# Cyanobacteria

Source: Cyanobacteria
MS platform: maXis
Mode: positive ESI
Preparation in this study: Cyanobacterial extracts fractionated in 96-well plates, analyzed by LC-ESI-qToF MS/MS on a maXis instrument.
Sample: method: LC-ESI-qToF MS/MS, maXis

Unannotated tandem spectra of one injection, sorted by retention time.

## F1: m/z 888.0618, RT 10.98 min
[158.9622,7.9];[175.9741,5.7];[226.9496,18.8];[252.8865,5.4];[269.2021,5.4];[329.1717,5.2];[382.9935,5.9];[430.9085,7.4];[436.2612,5.2];[441.2949,10.2];[455.3115,100.0];[456.3142,41.5];[457.2591,4.7];[457.3118,6.9];[458.2750,7.6];[470.2744,4.5];[518.1906,4.9];[522.8889,4.9];[533.2539,7.8];[593.4486,5.1];[609.2953,5.9];[612.2506,4.6];[619.3109,4.6];[626.4963,5.1];[750.5353,4.6];[883.6430,5.4];[885.3320,9.3];[885.4762,5.0]

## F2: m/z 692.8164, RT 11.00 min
[174.0708,3.6];[226.9504,7.0];[228.9475,3.7];[279.1583,3.4];[310.8347,3.4];[311.2948,5.0];[314.2748,4.5];[315.1996,3.4];[329.2419,3.5];[338.2685,3.9];[370.2913,9.8];[418.9242,5.0];[430.9163,3.5];[436.2812,100.0];[437.2855,33.5];[438.2963,6.8];[561.3513,3.4];[610.4248,3.4];[621.4928,3.5];[626.8144,3.7];[627.4730,4.3];[646.4946,4.4];[673.4235,4.0];[676.4616,5.2];[689.4647,3.5];[689.4769,3.9];[689.5034,6.8];[690.4071,5.6]

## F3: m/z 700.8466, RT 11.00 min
[158.9657,13.2];[200.0034,9.1];[226.9509,55.8];[275.1429,9.3];[279.1934,21.7];[281.1941,9.7];[301.2180,8.3];[315.2278,10.1];[338.2616,11.2];[341.2046,8.7];[362.9283,12.2];[375.1680,13.0];[387.1042,8.1];[392.2761,100.0];[393.2780,24.0];[395.2657,8.5];[413.3313,9.9];[430.9126,54.1];[431.9049,19.4];[444.2720,8.3];[498.9006,26.6];[566.8964,13.0];[631.4583,18.8];[697.4445,14.5];[697.5155,13.0];[698.4966,8.3];[698.6138,10.7];[699.0139,8.7]

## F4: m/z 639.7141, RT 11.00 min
[133.0910,20.3];[237.1420,19.2];[265.9634,18.8];[269.1754,18.5];[283.2586,28.1];[291.1922,45.0];[313.2732,43.5];[314.2841,36.5];[331.1890,100.0];[351.2504,32.9];[365.2283,28.4];[379.9813,19.2];[389.2641,19.9];[404.2520,18.5];[462.2143,18.8];[472.9095,20.7];[509.2565,18.1];[515.0018,17.7];[516.3726,24.0];[556.3937,19.2];[557.4266,23.6];[563.2951,28.4];[569.3140,29.5];[591.2877,17.3];[597.4129,38.4];[603.4621,39.9];[636.3581,22.2];[637.4255,20.7]

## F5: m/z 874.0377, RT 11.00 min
[171.0000,12.4];[226.9526,11.2];[249.0251,9.6];[294.9387,10.1];[362.9301,14.9];[368.4351,9.0];[369.1610,9.0];[430.9193,10.1];[438.4998,43.2];[439.5049,19.3];[441.2961,68.7];[442.2633,12.7];[442.2990,37.5];[443.2972,12.9];[455.3119,100.0];[456.3150,39.3];[456.4349,9.7];[457.2740,14.5];[457.3198,14.9];[459.3186,10.1];[460.4152,9.4];[469.9460,14.9];[482.3277,9.4];[522.1106,9.4];[566.8949,11.3];[594.2444,11.2];[595.2578,15.7];[647.5105,9.4]

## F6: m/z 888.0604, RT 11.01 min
[130.0557,4.6];[154.0566,4.8];[226.9484,8.7];[239.1377,4.7];[315.1458,7.3];[315.1996,5.4];[381.1962,4.7];[388.2481,4.4];[439.5041,5.0];[455.1195,5.9];[455.3128,100.0];[456.2784,7.3];[456.3184,32.0];[457.3104,5.8];[458.3034,5.2];[459.3484,6.2];[471.3807,6.9];[607.2958,5.4];[608.2662,5.0];[609.2681,4.5];[613.3669,4.6];[643.4457,5.2];[673.2905,4.9];[721.8002,5.4];[821.8351,5.4];[828.5336,4.5];[838.5805,5.0];[886.4791,4.6]

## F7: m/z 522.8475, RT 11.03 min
[119.0835,22.8];[133.0930,27.9];[149.0620,20.1];[157.0988,18.3];[182.8947,19.2];[184.8869,49.3];[201.1300,17.8];[271.3140,17.4];[301.9014,24.2];[320.8610,20.1];[321.8640,20.1];[378.3725,17.8];[386.8684,17.4];[388.8484,32.4];[410.9028,17.4];[425.2057,20.1];[430.9235,18.7];[440.1581,19.2];[441.3036,20.6];[455.3112,100.0];[455.4496,17.8];[458.9295,19.2];[481.3569,25.1];[518.7007,19.6];[520.3287,32.9];[520.4376,18.3];[521.3017,32.4];[521.3444,20.6]

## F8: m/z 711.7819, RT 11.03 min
[158.9668,4.7];[161.1117,4.2];[214.1155,4.5];[277.1823,4.3];[293.1673,5.1];[328.1554,4.1];[332.1805,4.2];[359.2576,4.9];[376.2508,4.5];[406.3098,4.3];[414.3028,4.8];[419.1064,4.9];[448.2134,4.8];[575.2661,4.3];[605.4929,5.3];[627.1965,4.8];[629.3958,4.1];[639.3632,5.3];[643.4533,100.0];[644.4592,34.4];[645.4603,6.5];[648.4920,4.1];[649.4862,5.0];[666.4523,5.5];[680.0106,5.1];[687.7894,5.3];[697.2103,6.3];[709.4865,7.1]

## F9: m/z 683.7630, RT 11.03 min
[133.1113,47.6];[154.0736,40.8];[157.0240,43.7];[158.9635,45.7];[207.1709,39.8];[226.9496,66.0];[243.9392,39.8];[273.1952,45.7];[291.1981,48.6];[303.1611,44.7];[308.8936,44.7];[313.2027,45.7];[314.9481,51.4];[323.1896,46.6];[326.2299,53.4];[359.2312,55.3];[373.2081,40.8];[382.2643,40.8];[423.3410,46.6];[491.3459,45.7];[531.3699,45.7];[592.2591,49.5];[598.3856,42.7];[613.3454,59.2];[615.5464,44.7];[619.4716,46.6];[681.4351,52.4];[681.5176,100.0]

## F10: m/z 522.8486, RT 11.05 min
[111.1077,35.6];[163.1128,32.9];[165.1341,46.2];[184.8964,44.1];[213.8184,38.5];[222.0392,27.3];[234.1571,38.5];[241.0729,34.3];[271.1335,28.7];[271.3211,32.2];[279.1996,32.2];[287.9609,35.0];[306.2483,28.0];[320.8827,28.0];[323.2250,30.1];[385.1674,31.5];[401.9376,32.9];[438.2353,30.1];[439.1438,32.9];[455.3155,100.0];[456.3921,29.4];[460.9686,30.1];[479.4070,34.3];[482.5357,32.2];[487.3333,50.3];[520.3333,29.4];[520.5964,32.2];[521.3433,29.4]

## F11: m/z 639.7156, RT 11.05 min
[105.0681,21.6];[120.0689,25.1];[153.0526,24.7];[158.9645,20.1];[159.9796,19.7];[171.1373,19.7];[199.1004,22.4];[221.1063,20.1];[256.2407,20.5];[283.2585,74.9];[285.0747,19.7];[313.2751,44.8];[314.2771,27.4];[331.1858,100.0];[335.2500,24.7];[362.9294,20.9];[365.2343,20.5];[387.2111,42.5];[488.3441,27.8];[517.3456,23.9];[536.2742,27.8];[553.2993,26.2];[557.3718,46.7];[562.2853,21.6];[569.3187,21.2];[597.4128,23.6];[603.4606,41.7];[637.4560,25.1]

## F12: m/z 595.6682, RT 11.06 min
[90.9312,33.6];[158.9584,37.4];[167.0392,33.6];[184.8880,38.9];[226.9534,78.6];[254.2747,36.6];[283.2803,47.3];[307.1158,41.2];[313.2727,36.6];[319.1422,37.4];[320.8542,49.6];[323.1463,45.0];[345.1841,35.9];[362.9247,50.4];[394.9122,35.1];[429.3095,36.6];[439.5066,34.3];[444.0440,35.1];[453.2183,37.4];[492.5432,35.1];[525.2814,100.0];[529.4030,35.1];[534.2488,35.9];[553.2282,36.6];[562.3442,43.5];[570.7265,42.7];[593.2513,58.0];[593.4848,73.3]

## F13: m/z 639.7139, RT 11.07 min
[59.9678,21.5];[135.0811,20.2];[137.0912,21.0];[142.0744,20.2];[183.1422,25.7];[226.9519,23.6];[265.2718,25.7];[283.2601,35.2];[313.2718,21.9];[331.1875,100.0];[366.1498,19.3];[376.2041,33.9];[402.1732,21.9];[407.2745,21.0];[408.2730,20.2];[473.2997,49.4];[507.1333,21.9];[517.3408,51.5];[518.3459,24.9];[555.2051,19.3];[569.3124,46.8];[597.4241,22.8];[603.4694,24.5];[625.4313,27.9];[636.3320,48.9];[637.3171,34.3];[637.3887,53.6];[637.4430,37.3]

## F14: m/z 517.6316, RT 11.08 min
[137.0935,19.4];[158.9655,22.5];[167.0136,26.4];[175.0125,20.7];[226.9499,49.8];[227.9633,19.8];[241.1039,26.0];[242.9310,25.1];[243.9388,20.7];[251.1387,19.4];[278.8673,21.6];[279.1919,100.0];[299.0076,18.9];[350.1852,19.8];[350.9974,18.5];[362.9246,24.2];[374.2540,20.3];[427.8557,20.3];[432.3947,19.4];[442.2933,21.6];[445.3448,19.4];[459.3086,27.8];[460.4136,21.6];[471.3645,18.5];[475.0954,21.1];[502.4351,18.9];[515.2669,19.4];[516.0302,20.3]

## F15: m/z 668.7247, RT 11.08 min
[115.0749,19.7];[180.1068,19.7];[226.9508,67.1];[243.9328,18.6];[249.1719,20.8];[265.9917,18.2];[283.2591,31.1];[285.2395,18.9];[331.1895,18.6];[362.9219,27.7];[406.2293,30.7];[432.3286,20.5];[440.2913,17.8];[463.2099,18.6];[474.2407,100.0];[475.2383,34.1];[476.2408,27.7];[477.2315,26.5];[485.8018,17.8];[499.3292,20.5];[599.4270,19.3];[603.4653,47.3];[617.3934,18.2];[632.4263,31.8];[633.4402,23.9];[665.4435,27.3];[666.4401,25.0];[666.4896,37.9]

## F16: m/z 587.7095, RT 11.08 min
[155.0629,40.9];[180.1308,41.9];[192.1024,40.9];[195.0700,46.2];[226.9581,52.7];[229.1545,40.9];[265.9657,58.1];[275.1568,44.1];[279.1931,93.6];[315.0996,41.9];[317.8924,40.9];[331.1902,58.1];[347.1796,43.0];[361.0962,48.4];[375.2091,40.9];[406.9835,61.3];[431.2371,48.4];[455.3069,50.6];[468.1690,57.0];[470.2507,45.2];[477.1272,50.6];[554.4271,48.4];[562.2939,44.1];[573.3964,43.0];[584.4719,78.5];[584.9003,49.5];[585.2972,58.1];[585.4711,100.0]

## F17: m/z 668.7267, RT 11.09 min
[226.9491,56.8];[311.3000,21.5];[362.9301,26.8];[455.3055,16.9];[474.2393,100.0];[475.2393,35.6];[476.2331,33.8];[498.9012,19.4];[600.4216,21.5];[602.4339,28.5];[603.4594,50.3];[631.4233,23.0];[632.4304,27.3];[666.4572,35.4];[666.7356,16.7]

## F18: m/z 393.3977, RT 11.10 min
[128.9553,77.0];[158.9656,72.2];[191.0896,59.0];[193.0916,72.2];[218.9410,100.0];[226.9531,65.6];[287.0108,62.3];[306.8906,64.0];[326.1267,60.7];[329.2458,59.0];[331.1728,57.4];[335.8127,60.7];[361.2375,65.6];[364.8351,60.7];[375.4342,68.9];[390.4075,82.0];[391.1134,93.5];[391.2640,59.0]

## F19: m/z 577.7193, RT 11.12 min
[149.1040,43.1];[155.0687,42.2];[158.9714,55.2];[227.2052,38.8];[239.2397,37.1];[253.1748,39.6];[275.2065,38.8];[279.1968,94.8];[283.2485,34.5];[283.3221,35.3];[298.2762,35.3];[306.8980,42.2];[407.0740,37.1];[441.3070,40.5];[491.4295,47.4];[492.5465,100.0];[513.3201,34.5];[528.2673,46.5];[536.5729,79.3];[542.3765,40.5];[560.5890,44.0];[571.4002,45.7];[574.4153,72.4];[574.4672,35.3];[575.3780,45.7];[575.4163,50.9];[575.5148,44.8];[575.9990,38.8]

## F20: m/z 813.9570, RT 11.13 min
[145.0671,9.6];[150.1250,14.1];[166.0568,10.5];[180.7920,8.8];[226.9471,22.9];[270.9910,9.4];[273.1866,9.0];[313.8699,10.4];[328.2686,12.7];[355.2091,10.9];[366.1442,8.8];[385.3766,12.3];[406.2074,10.2];[437.1889,9.4];[448.2281,9.2];[461.2467,11.3];[463.1311,9.4];[509.9268,14.1];[534.2580,39.8];[535.2698,100.0];[536.1889,9.0];[536.2746,46.3];[592.8042,11.9];[682.4233,8.8];[765.1382,10.5];[809.7042,9.2];[810.5515,10.7];[811.5486,15.4]

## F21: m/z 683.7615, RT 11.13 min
[226.9566,75.2];[234.1645,43.8];[266.0840,45.7];[309.2238,41.0];[311.2985,41.0];[313.1830,38.1];[322.1296,39.1];[339.1320,40.0];[343.2297,46.7];[359.1461,49.6];[362.2384,55.2];[362.9368,54.3];[427.2862,44.8];[428.1956,40.0];[436.3655,41.9];[447.9080,38.1];[474.7945,50.5];[499.4053,48.6];[525.3674,41.0];[582.3915,39.1];[613.3334,41.0];[617.4653,53.3];[651.4619,45.7];[667.2998,39.1];[676.4742,49.6];[680.9480,46.7];[681.4632,100.0];[681.6595,43.8]

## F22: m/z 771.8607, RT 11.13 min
[120.9892,11.7];[135.0010,12.8];[153.0978,13.5];[158.9639,32.0];[226.9512,100.0];[227.9526,18.7];[243.9372,13.0];[251.1653,11.2];[265.9645,15.4];[268.1554,14.6];[336.1378,12.2];[359.2253,18.0];[362.9281,26.3];[371.1715,13.8];[391.2184,11.5];[425.2569,12.0];[430.9137,11.5];[442.3125,11.5];[498.8987,38.3];[533.3463,12.0];[566.8895,26.8];[592.2728,20.3];[594.2999,11.5];[607.2748,12.0];[619.5343,12.5];[702.8782,14.3];[713.3699,12.8];[768.1383,11.7]

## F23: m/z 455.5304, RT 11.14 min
[123.1103,44.0];[135.0009,39.4];[163.1568,37.6];[172.1194,50.4];[199.1913,36.7];[211.1310,37.6];[235.0085,42.2];[239.1904,44.9];[253.9987,41.3];[273.0878,38.5];[284.1732,38.5];[320.8594,37.6];[320.8915,44.9];[352.2848,71.6];[369.1769,39.4];[374.0287,40.4];[407.4030,55.1];[408.3441,39.4];[416.3388,37.6];[441.2793,38.5];[441.3336,38.5];[452.5263,42.2];[452.7548,40.4];[453.2116,100.0];[453.3119,66.1];[453.7969,38.5];[453.9240,40.4];[453.9740,41.3]

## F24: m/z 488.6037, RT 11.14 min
[135.1142,32.3];[200.9531,36.1];[212.2327,45.1];[215.0577,30.1];[226.9545,69.9];[229.0351,31.6];[230.1265,37.6];[235.1366,36.1];[246.1203,31.6];[256.8571,42.9];[265.9540,32.3];[287.1446,32.3];[324.3258,37.6];[352.8919,25.6];[361.1130,60.2];[380.2108,32.3];[417.2080,26.3];[418.1474,30.1];[425.2238,33.1];[447.2510,28.6];[453.2841,30.8];[454.2802,38.3];[485.2997,96.2];[485.7943,100.0];[486.2910,47.4];[486.3525,30.1];[486.4139,27.8];[486.7826,32.3]

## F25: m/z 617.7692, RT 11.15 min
[97.0966,40.4];[162.1368,33.1];[184.8866,42.7];[226.9505,58.8];[275.1598,34.6];[276.1674,55.9];[279.1977,30.9];[293.1991,34.6];[320.8665,36.8];[342.2283,31.6];[345.0163,33.8];[361.2317,100.0];[362.2359,74.3];[363.1917,32.3];[424.2684,39.7];[431.3383,36.0];[435.1442,31.6];[461.2316,53.7];[533.2725,53.7];[540.5382,33.8];[559.3975,33.1];[561.2975,38.3];[569.4705,41.2];[614.4140,41.2];[615.3320,33.8];[615.4523,70.6];[615.4977,50.7];[615.8018,31.6]

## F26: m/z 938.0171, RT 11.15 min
[226.9521,61.9];[305.1506,37.1];[331.9013,32.3];[508.5821,68.3];[509.5986,45.7];[521.2407,38.2];[522.5934,49.5];[526.2518,50.0];[527.2631,69.3];[538.2139,37.1];[539.2314,60.2];[553.2471,73.7];[554.2520,100.0];[555.2526,87.1];[579.2576,37.6];[582.2751,58.1];[609.2616,36.0];[609.3088,38.2];[610.2749,33.9];[627.2799,41.4];[628.2686,37.1];[634.8642,39.8];[640.2895,83.9];[641.2902,38.7];[669.2960,32.8];[888.5380,37.6];[920.5667,65.1];[936.5144,44.1]

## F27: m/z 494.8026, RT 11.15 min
[134.0685,12.6];[158.9663,40.8];[183.0838,12.3];[201.8595,13.6];[219.1368,12.0];[226.9514,100.0];[227.9584,12.6];[249.1072,13.0];[266.1260,13.6];[290.0630,14.2];[294.9344,13.0];[301.1696,13.9];[307.1837,13.6];[330.6736,12.0];[351.3309,14.9];[361.8658,12.0];[362.9213,46.8];[378.8386,14.2];[388.2957,12.3];[397.1514,12.3];[406.3836,14.9];[447.3394,14.6];[455.3110,98.0];[456.3137,14.6];[457.3446,16.8];[492.4089,12.3];[493.0316,13.9];[493.2137,14.6]

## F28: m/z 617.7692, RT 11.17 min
[95.0528,35.1];[150.1261,24.9];[216.9263,25.9];[226.9519,45.9];[252.1753,25.4];[257.1474,26.4];[265.9704,27.3];[275.1566,26.4];[309.2027,25.4];[313.2731,43.9];[315.2072,34.2];[316.8413,24.9];[335.2482,27.8];[339.1926,27.8];[342.2439,24.9];[346.2507,29.3];[361.2307,66.3];[362.2283,42.9];[382.2543,24.9];[520.3763,24.4];[547.2527,26.4];[603.4608,30.2];[609.4481,28.3];[614.3437,57.6];[614.4423,33.7];[615.3551,100.0];[615.4195,30.2];[615.4588,74.7]

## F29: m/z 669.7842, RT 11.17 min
[129.9848,21.9];[134.0179,22.3];[226.9506,41.3];[239.1628,25.2];[263.1548,28.5];[275.1632,34.7];[311.2911,64.0];[312.2980,23.1];[343.2296,20.7];[359.2327,20.7];[362.9265,28.9];[389.0764,21.9];[391.1711,21.1];[399.2081,21.1];[431.9337,23.6];[469.9296,21.1];[482.5497,24.0];[537.9180,34.7];[544.3800,28.1];[580.5059,21.5];[583.4914,21.1];[600.4486,23.6];[601.4504,26.4];[603.4545,31.4];[666.5248,57.9];[667.4033,100.0];[667.4814,37.6];[667.5388,71.1]

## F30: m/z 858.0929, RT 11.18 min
[137.1338,30.6];[226.9514,64.7];[265.9671,41.0];[320.8611,31.2];[374.2790,28.9];[407.7285,28.9];[427.3148,30.1];[428.3107,31.2];[438.5054,46.8];[439.5067,73.4];[441.2980,55.5];[442.3023,100.0];[486.9189,31.2];[499.3407,41.6];[501.3569,31.2];[549.4938,34.7];[583.8719,28.9];[585.4407,28.9];[650.1065,37.0];[690.3882,31.2];[755.5801,76.3];[756.5843,35.2];[783.6049,40.5];[838.6973,30.6];[854.6345,36.4];[855.5995,31.8];[855.6605,61.8];[855.7392,37.0]

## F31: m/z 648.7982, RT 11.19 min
[97.1024,8.6];[122.0953,12.1];[158.9629,8.8];[226.9509,21.0];[235.0906,8.2];[243.9421,8.3];[301.1754,13.6];[313.2708,15.7];[335.2140,24.8];[336.2175,15.8];[337.2179,12.5];[362.9269,8.9];[371.1156,15.2];[389.2172,9.6];[391.2389,11.0];[430.9162,12.9];[447.9036,10.2];[480.1848,9.6];[507.3413,10.3];[515.8920,10.7];[521.2448,14.6];[533.3774,12.5];[551.2698,11.8];[582.4193,9.9];[628.0507,9.1];[644.4565,12.2];[645.4606,100.0];[646.4655,58.5]

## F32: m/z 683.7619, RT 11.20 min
[102.0537,33.8];[150.1272,51.0];[151.1329,55.0];[189.0898,31.1];[195.0985,33.8];[199.1378,33.8];[201.0967,33.1];[226.9494,31.1];[257.0992,32.4];[258.1627,40.4];[259.1674,29.8];[310.3018,30.5];[361.2288,47.0];[429.3649,31.1];[441.3039,31.8];[441.3415,30.5];[553.2446,41.0];[599.0834,34.4];[614.4380,39.7];[617.4804,100.0];[618.4650,67.5];[618.5037,40.4];[619.4744,43.0];[651.3745,34.4];[679.4887,33.1];[680.4277,36.4];[681.4144,57.0];[681.4921,51.0]

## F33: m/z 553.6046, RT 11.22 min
[124.1190,1.6];[135.0029,1.6];[158.9616,2.6];[226.9470,2.9];[253.0489,2.0];[254.9918,1.7];[371.2307,2.4];[441.2148,7.8];[483.2421,1.6];[484.2661,1.5];[487.3797,1.5];[496.0536,1.6];[496.3239,1.7];[497.2785,100.0];[497.8821,1.7];[498.2811,35.6];[499.2844,6.8];[499.7340,1.7];[513.3558,1.6];[550.6284,6.7];[550.8220,1.6];[551.2567,2.0];[551.3521,31.6];[551.4081,3.4];[551.6278,3.9];[551.8278,1.8];[551.8737,1.6];[553.6122,1.5]

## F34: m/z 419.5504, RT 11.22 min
[112.8727,10.3];[125.0612,13.0];[141.0517,10.3];[147.0797,13.2];[149.0235,8.6];[153.0536,100.0];[154.0565,20.4];[181.0863,10.8];[216.9185,18.9];[268.9573,8.4];[275.1631,9.0];[283.0641,9.9];[294.1704,9.0];[321.1357,6.8];[335.1096,10.3];[349.1833,14.7];[351.2787,8.6];[364.1707,9.0];[374.2403,8.8];[377.2262,7.9];[401.2419,8.1];[417.1267,7.9];[417.1917,9.2];[417.2410,9.2];[417.3553,7.3]

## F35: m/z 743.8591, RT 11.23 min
[118.9689,38.5];[122.0978,49.5];[203.0711,47.7];[217.1085,42.2];[217.2106,54.1];[223.0644,44.9];[226.9466,92.6];[253.0670,39.4];[265.9626,77.9];[312.1624,37.6];[312.9152,54.1];[353.1008,56.0];[363.2865,40.4];[401.9437,40.4];[455.3112,37.6];[522.5843,38.5];[601.4385,51.4];[656.5038,39.4];[657.4523,46.8];[659.2493,39.4];[675.4138,39.4];[679.9769,38.5];[721.1331,56.0];[724.4817,47.7];[727.6448,45.9];[740.6478,57.8];[741.3879,62.4];[741.4595,100.0]

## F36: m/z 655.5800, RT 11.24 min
[122.1232,23.4];[171.1579,12.4];[204.1389,14.3];[215.1437,13.1];[302.0433,12.4];[348.3324,29.8];[459.3275,16.5];[461.3366,13.1];[481.2867,17.7];[497.4441,14.3];[507.3067,15.0];[540.3156,14.8];[553.3182,19.1];[559.4036,30.3];[560.4086,13.4];[563.3987,12.7];[567.3458,23.2];[574.6125,18.6];[581.3574,17.2];[592.4296,22.4];[595.3856,100.0];[596.3893,24.3];[597.3831,47.3];[619.4557,19.8];[620.4382,19.3];[626.3835,14.8];[653.5618,32.5];[653.6288,22.2]

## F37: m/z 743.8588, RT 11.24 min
[147.1001,41.2];[205.1266,45.4];[207.1549,40.3];[227.0048,100.0];[252.9592,37.0];[295.1047,37.0];[401.2932,37.0];[402.0316,37.0];[402.3542,38.6];[407.0498,38.6];[469.4326,37.8];[470.0403,50.4];[475.0561,39.5];[475.2954,38.6];[499.0271,38.6];[545.5005,37.8];[551.4960,38.6];[575.3664,42.0];[651.6158,37.8];[675.7704,43.7];[676.4119,42.9];[677.4091,53.8];[679.4117,41.2];[727.8192,37.8];[740.6791,37.8];[740.7156,37.8];[741.1754,38.6];[741.6470,74.8]

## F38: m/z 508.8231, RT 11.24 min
[163.1091,45.6];[171.0408,47.5];[171.1033,50.5];[188.1100,47.5];[189.1321,48.5];[227.0099,41.7];[243.1814,40.8];[284.3479,36.9];[305.0525,48.5];[306.9670,39.8];[349.2688,36.9];[373.8018,57.3];[381.4231,37.8];[405.3133,36.9];[433.4185,39.8];[438.3456,42.7];[441.3929,67.9];[445.4608,46.6];[467.4472,42.7];[469.4437,100.0];[470.4501,36.9];[484.4597,37.8];[491.5721,60.2];[493.6567,44.6];[505.4469,45.6];[505.5501,55.3];[506.5209,38.8];[506.5491,74.7]

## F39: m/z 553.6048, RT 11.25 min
[139.1450,8.1];[150.8843,9.5];[158.9980,8.7];[186.1718,10.9];[210.1730,12.5];[225.2385,10.7];[266.0198,8.5];[267.2192,9.3];[278.1344,8.1];[294.3463,8.7];[327.3229,8.3];[329.2879,10.3];[352.9778,15.8];[356.3741,10.1];[425.3245,8.7];[454.3878,11.7];[482.3657,9.9];[486.3799,12.6];[488.4355,11.3];[497.3972,40.5];[498.4018,12.3];[509.6689,9.9];[514.5873,10.1];[542.3564,9.3];[550.7516,16.0];[551.4828,100.0];[551.6024,10.3];[551.7523,31.8]

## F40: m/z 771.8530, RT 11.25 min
[107.0960,18.0];[122.1221,69.2];[159.0047,28.6];[183.1810,20.9];[227.0037,100.0];[228.0068,16.1];[229.0121,17.6];[266.0592,15.8];[268.9623,17.6];[350.2513,16.5];[361.1759,17.6];[363.0116,24.2];[363.9987,15.8];[371.3129,18.7];[431.0123,74.0];[458.3156,16.1];[498.2122,16.1];[499.0224,66.0];[518.3498,19.4];[570.0662,18.0];[593.5356,16.1];[635.0292,31.1];[703.0580,19.8];[722.5444,16.1];[727.5328,16.5];[769.6060,21.6];[769.7159,27.1];[769.7533,24.2]

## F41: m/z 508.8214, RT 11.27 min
[189.2154,4.6];[199.1848,4.9];[232.1967,4.5];[239.1746,6.7];[261.2461,5.0];[288.2816,5.8];[421.4207,4.5];[422.4344,4.1];[437.4295,4.8];[439.4532,8.2];[441.5117,7.7];[460.4380,5.0];[464.7311,5.3];[465.3963,4.7];[469.5435,9.6];[470.0274,4.3];[471.3140,8.5];[476.6606,4.3];[477.3300,5.4];[490.5247,4.4];[500.5990,4.1];[504.5518,4.0];[505.6599,6.5];[506.6742,8.5];[506.7671,5.7];[508.8172,100.0]

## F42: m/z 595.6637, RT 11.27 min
[112.1009,6.3];[133.0465,6.3];[171.1804,6.4];[173.1624,7.1];[217.0322,5.4];[259.2235,5.6];[259.2587,5.5];[263.2840,5.5];[295.0774,6.0];[301.2959,5.8];[305.3163,6.7];[339.3001,5.4];[341.3635,5.9];[430.4524,5.5];[431.1216,7.2];[440.5359,5.5];[492.7854,8.0];[495.5136,5.6];[509.5036,5.6];[525.5384,11.7];[526.5435,9.2];[531.1885,6.2];[553.7232,6.6];[555.7669,5.5];[568.7106,6.3];[592.8527,6.7];[593.6549,9.4];[595.6631,100.0]

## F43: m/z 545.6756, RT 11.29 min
[165.2062,3.3];[175.1616,4.1];[228.0614,3.6];[232.2338,3.3];[244.2434,3.9];[251.2631,3.3];[273.3203,3.4];[279.2148,4.1];[279.3197,7.3];[280.3299,3.7];[319.3817,5.9];[344.0798,3.2];[348.4125,3.4];[360.4161,3.6];[403.4339,3.6];[413.1936,3.6];[481.4930,4.3];[481.5670,3.3];[499.5831,3.4];[512.3347,3.9];[512.5644,3.9];[541.6113,3.6];[542.6443,3.3];[543.5923,5.0];[543.6600,11.4];[543.6963,13.7];[544.0735,3.6];[545.6765,100.0]

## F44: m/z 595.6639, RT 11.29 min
[157.1994,7.6];[159.0378,15.1];[172.1875,7.6];[185.1861,7.6];[243.2398,9.2];[263.2838,15.6];[265.2605,7.9];[267.2934,9.8];[293.3153,8.3];[295.0904,13.3];[302.3566,7.7];[324.3589,7.9];[345.8059,9.0];[389.0463,13.6];[425.4639,7.7];[458.1534,8.8];[492.7868,8.8];[524.6604,7.7];[525.5411,13.8];[525.6409,8.1];[526.5388,12.7];[532.5119,8.5];[550.8336,18.0];[555.7076,14.7];[561.7194,7.9];[565.1348,8.1];[593.8968,8.5];[595.6649,100.0]

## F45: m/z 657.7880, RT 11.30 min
[121.1587,5.7];[122.1537,7.8];[136.1732,5.8];[177.1895,6.9];[300.3027,5.7];[307.3410,6.3];[307.3724,6.3];[348.4113,15.6];[363.1074,5.7];[363.3539,5.5];[371.3487,5.5];[389.3918,5.4];[431.1229,5.5];[441.1682,5.7];[486.4357,5.7];[507.6516,5.5];[528.6063,5.8];[535.5908,5.5];[539.4830,6.0];[548.7068,7.4];[612.6862,6.8];[641.8324,5.8];[654.7332,7.3];[655.2629,6.0];[655.6682,6.0];[655.8071,11.1];[655.8998,7.2];[657.7838,100.0]

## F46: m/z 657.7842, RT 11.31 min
[56.9445,22.3];[155.1437,19.8];[159.0017,23.1];[193.2109,23.5];[227.0038,43.3];[252.9501,21.5];[261.2727,18.2];[280.3278,21.0];[285.2131,20.6];[313.3508,21.9];[316.3309,22.7];[348.3322,100.0];[349.3406,18.6];[351.8347,19.8];[357.2939,17.8];[377.3061,18.2];[388.9388,19.4];[524.9710,18.6];[549.4553,18.2];[555.4935,27.5];[593.0117,19.4];[616.5439,19.0];[631.5959,20.2];[654.4418,20.6];[654.7403,19.8];[655.5983,27.5];[655.6513,25.9];[655.7495,42.1]

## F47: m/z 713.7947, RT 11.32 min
[107.9945,6.5];[150.1676,7.6];[207.1433,7.1];[227.0103,6.3];[263.1857,9.2];[301.2818,10.8];[321.2570,9.3];[337.2579,8.7];[338.2606,11.6];[355.2671,8.1];[375.3367,10.5];[389.3169,13.2];[390.3207,7.6];[407.3747,9.2];[436.3844,6.3];[519.4876,21.3];[520.4891,11.6];[558.5643,6.9];[559.5295,12.6];[560.5405,6.6];[599.5725,22.6];[645.6251,100.0];[646.6299,36.6];[647.6320,26.4];[667.6154,17.1];[668.6139,13.0];[711.5992,9.2];[711.7625,6.4]

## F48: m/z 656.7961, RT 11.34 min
[154.0871,14.4];[239.1237,14.7];[250.2184,17.7];[280.2543,13.2];[348.2512,100.0];[349.1659,13.5];[349.2558,35.6];[364.0286,18.6];[378.2447,14.4];[414.2997,14.4];[429.3391,14.1];[451.3023,15.6];[454.2532,15.6];[467.3651,14.7];[524.1487,18.0];[526.4293,23.7];[567.4720,15.0];[587.4472,20.1];[596.2324,15.0];[644.4509,14.1];[653.2993,16.2];[653.4115,18.9];[653.4720,18.0];[654.3207,17.4];[654.4190,13.8];[654.4814,24.6];[654.9396,17.1];[655.2710,20.7]

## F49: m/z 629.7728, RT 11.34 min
[121.0643,38.8];[122.0987,25.5];[136.1113,30.3];[151.1037,29.7];[226.9522,37.6];[270.9797,25.5];[283.2701,27.9];[299.9095,27.9];[318.2223,31.5];[322.1852,27.9];[326.2691,25.5];[343.2353,29.1];[346.2534,30.9];[362.9276,50.3];[365.1607,27.9];[418.9436,30.9];[457.2903,26.7];[493.4411,30.3];[523.2426,29.1];[543.8215,29.7];[565.4784,28.5];[571.4651,25.5];[581.5499,26.1];[595.8779,30.9];[626.3303,31.5];[626.3843,40.0];[627.3767,50.9];[627.4583,100.0]

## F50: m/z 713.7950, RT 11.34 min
[226.9545,8.8];[260.1568,6.6];[271.1234,6.8];[272.0875,7.9];[313.2751,20.8];[333.2051,18.2];[375.2509,16.8];[389.2308,13.8];[403.2156,6.6];[403.2596,6.8];[430.9856,7.6];[437.1410,8.9];[518.3807,10.0];[520.3718,16.2];[539.5150,6.6];[563.2285,6.6];[585.3851,8.3];[599.4354,16.8];[627.4431,8.6];[645.4695,100.0];[645.5478,6.6];[646.4716,61.9];[647.4725,18.1];[667.4555,19.1];[668.4530,10.0];[671.4989,6.6];[711.4222,21.3];[711.5955,7.9]

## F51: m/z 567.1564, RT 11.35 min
[158.9627,49.0];[217.1620,21.8];[226.9511,100.0];[236.1582,17.5];[242.2076,20.6];[282.3153,17.9];[287.1713,18.3];[293.2213,19.5];[294.9361,26.9];[313.2657,24.9];[331.2910,18.7];[355.1848,19.5];[362.9257,70.8];[363.1674,17.9];[414.9783,18.7];[416.3687,19.1];[430.9118,56.1];[462.2263,20.6];[462.2904,17.5];[473.3674,19.5];[533.3481,26.1];[537.2729,29.6];[563.8661,21.0];[564.2990,52.9];[564.4321,40.1];[564.6387,21.8];[565.3112,31.5];[565.3549,40.5]
